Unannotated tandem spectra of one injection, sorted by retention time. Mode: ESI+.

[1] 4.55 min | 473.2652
147.020 10
147.114 4
229.004 5
305.033 4
361.096 12
361.192 5
413.266 7
417.159 100

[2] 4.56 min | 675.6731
184.075 55
185.077 18
185.083 9
186.076 17
285.169 18
285.333 8
303.309 5
321.319 12
338.344 100
397.288 30
397.306 14
577.513 9
616.466 9
673.363 5
675.678 66

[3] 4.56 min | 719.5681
184.073 26
301.138 9
329.152 2
441.299 31
447.343 1
465.328 2
465.357 5
560.477 4
604.521 5
701.550 6
719.563 100

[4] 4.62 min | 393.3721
71.087 5
123.036 4
149.023 100
150.026 91
151.028 54
167.034 11
168.036 12
169.038 12
263.147 4
280.160 7
281.163 12

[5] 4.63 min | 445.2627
59.063 11
164.984 10
178.996 14
247.058 18
341.017 8
404.300 9
410.362 5
410.380 7
427.251 100
428.357 7
428.375 5
428.390 27
429.086 9
445.267 12

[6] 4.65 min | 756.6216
132.134 1
135.112 1
136.055 1
161.117 1
177.105 1
184.068 2
184.081 1
221.135 1
223.148 1
265.160 2
273.242 3
340.365 1
361.287 1
365.144 1
449.350 1
493.372 4
571.468 2
595.605 1
597.483 7
597.515 2
615.504 18
643.276 1
671.514 4
697.466 2
698.496 2
738.465 1
738.517 13
756.618 100

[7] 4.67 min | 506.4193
88.112 62
116.138 3
147.027 5
321.041 14
321.125 9
377.091 5
377.105 7
377.203 23
433.169 4
433.238 14
446.063 7
489.204 6
489.225 8
489.317 10
489.342 10
489.386 10
506.421 100

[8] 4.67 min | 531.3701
59.061 13
496.421 6
531.367 100

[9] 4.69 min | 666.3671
509.186 11
565.248 10
621.311 94
666.369 100

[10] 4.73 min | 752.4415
132.138 52
184.072 6
752.443 100

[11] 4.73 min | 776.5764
184.073 13
185.077 1
601.521 1
735.248 1
758.567 14
776.579 100

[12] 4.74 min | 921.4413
301.140 17
643.294 100
921.446 67

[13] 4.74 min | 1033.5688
413.268 40
643.292 76
1033.572 100

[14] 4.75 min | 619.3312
196.171 39
478.427 100
478.451 31
619.332 18

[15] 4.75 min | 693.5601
71.062 1
73.078 1
184.072 26
185.076 3
414.266 2
521.454 3
578.515 2
621.312 4
693.551 100

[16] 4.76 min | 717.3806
97.075 26
184.071 4
184.081 5
265.279 1
507.506 2
515.290 2
519.483 2
536.504 2
537.490 4
610.265 1
643.287 4
659.243 3
659.268 5
699.538 2
699.566 10
699.591 1
700.358 2
717.381 100

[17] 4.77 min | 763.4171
142.132 7
143.117 53
143.154 100
184.072 9
311.259 15
312.252 8
337.284 6
338.287 10
565.241 5
621.310 20
622.483 6
643.269 7
643.297 14
703.304 69
719.316 8
721.290 9
721.324 12
722.241 6
746.509 14

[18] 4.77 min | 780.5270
184.073 9
639.500 13
719.279 4
720.285 74
780.530 100

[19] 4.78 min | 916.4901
509.185 8
565.246 11
621.309 100
638.335 44
916.499 14

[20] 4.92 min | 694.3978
74.098 7
407.240 1
414.265 2
579.534 26
694.401 100

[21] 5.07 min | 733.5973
184.073 27
675.544 100
733.595 20

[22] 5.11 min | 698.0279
514.459 69
515.459 18
638.449 100
639.454 33

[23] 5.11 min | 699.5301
514.459 2
515.459 4
516.464 11
638.450 2
639.456 5
640.453 23
641.413 2
697.529 7
699.530 100

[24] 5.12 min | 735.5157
184.073 19
185.075 5
550.477 6
638.441 5
676.546 22
677.547 100
678.515 15
697.498 6
697.519 6
705.508 7

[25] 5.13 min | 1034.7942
184.075 17
450.290 10
450.314 8
495.428 12
638.445 5
678.505 100
679.493 12
679.508 45
695.998 42
696.025 31
697.510 37
697.540 57
700.466 17
701.477 14
944.659 8

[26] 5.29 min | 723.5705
540.475 65
664.467 100

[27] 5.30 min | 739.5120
184.073 1
549.483 2
550.491 19
556.436 2
598.488 2
680.440 11
681.539 1
705.520 1
722.505 2
726.504 2
727.513 2
728.515 1
739.512 100

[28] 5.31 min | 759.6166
184.073 21
574.496 13
618.517 9
699.539 9
701.559 100

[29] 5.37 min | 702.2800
184.073 100
185.077 12
516.475 4
640.466 8
677.561 12
699.541 28
700.547 5

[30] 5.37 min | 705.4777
124.999 6
184.072 100
185.076 38
703.277 7

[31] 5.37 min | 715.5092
184.074 13
543.440 9
656.443 13
667.432 10
704.524 77
715.512 100

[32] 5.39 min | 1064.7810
516.460 4
599.519 3
640.466 24
641.469 6
667.419 15
699.542 77
700.538 6
726.505 74
727.529 7
1064.789 100

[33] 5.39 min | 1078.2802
543.446 6
603.542 7
667.439 12
726.509 100
727.503 8
1078.269 64

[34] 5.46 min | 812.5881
184.073 12
627.526 17
754.538 100

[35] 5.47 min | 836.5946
494.494 4
512.498 8
649.521 12
650.527 20
651.524 100
754.527 5
778.538 24

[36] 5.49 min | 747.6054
184.072 34
301.139 2
469.329 3
575.504 13
689.559 59
730.546 6
747.602 100

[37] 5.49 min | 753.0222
146.981 14
439.230 4
547.473 24
548.475 8
569.450 81
570.460 28
693.443 100
694.450 39
753.019 17

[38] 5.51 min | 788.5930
184.073 13
730.538 100
788.592 20

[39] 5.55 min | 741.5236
184.072 16
558.483 35
569.451 11
682.476 74
693.445 13
730.533 100
731.540 6

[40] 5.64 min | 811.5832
339.290 6
340.292 4
625.517 35
626.523 100
794.536 5

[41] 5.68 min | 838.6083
184.073 10
780.554 100
838.602 31

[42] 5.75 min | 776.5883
184.073 20
339.290 46
340.293 44
718.539 92
758.544 4
776.577 100

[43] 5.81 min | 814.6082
184.072 10
629.543 5
673.506 5
756.553 100
814.600 23

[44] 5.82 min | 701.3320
184.071 37
560.474 100
560.499 11

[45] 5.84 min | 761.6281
184.073 22
576.509 11
577.519 5
703.574 100

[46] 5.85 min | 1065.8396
184.074 33
666.465 24
703.551 58
703.578 100
706.559 33
707.534 13
725.524 13
725.562 96
1065.825 15

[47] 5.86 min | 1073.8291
184.081 4
669.448 1
703.601 3
704.562 5
706.523 18
706.557 17
707.567 11
708.525 11
709.568 2
712.558 16
713.553 4
728.517 27
728.545 9
729.487 4
729.527 11
730.533 1
731.510 1
1073.832 100

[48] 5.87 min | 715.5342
184.073 8
573.487 9
574.491 100
706.537 35
707.543 29

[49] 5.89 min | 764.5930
184.073 16
579.525 10
623.503 8
706.538 100
764.584 22

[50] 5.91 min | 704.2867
184.073 100
185.075 17

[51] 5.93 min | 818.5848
184.073 66
219.172 5
220.176 8
337.267 5
339.290 94
365.302 100
629.552 18
733.554 6
759.469 10
760.583 18
765.518 7
783.545 14
801.534 11
801.572 34
815.936 9

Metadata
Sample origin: Homo sapiens
This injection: dose: 200 µM oleate for 24 h; medium: delipidated serum DMEM; genotype: PNPLA3 I148M variant overexpression; treatment: BSA-oleate; strain: HuH-7_Lok; material: HuH-7_Lok liver cell line cells
Data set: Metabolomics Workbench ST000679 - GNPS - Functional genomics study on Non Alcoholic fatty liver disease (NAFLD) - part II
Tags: Metabolomics Workbench, ST000679, MS analysis
MassIVE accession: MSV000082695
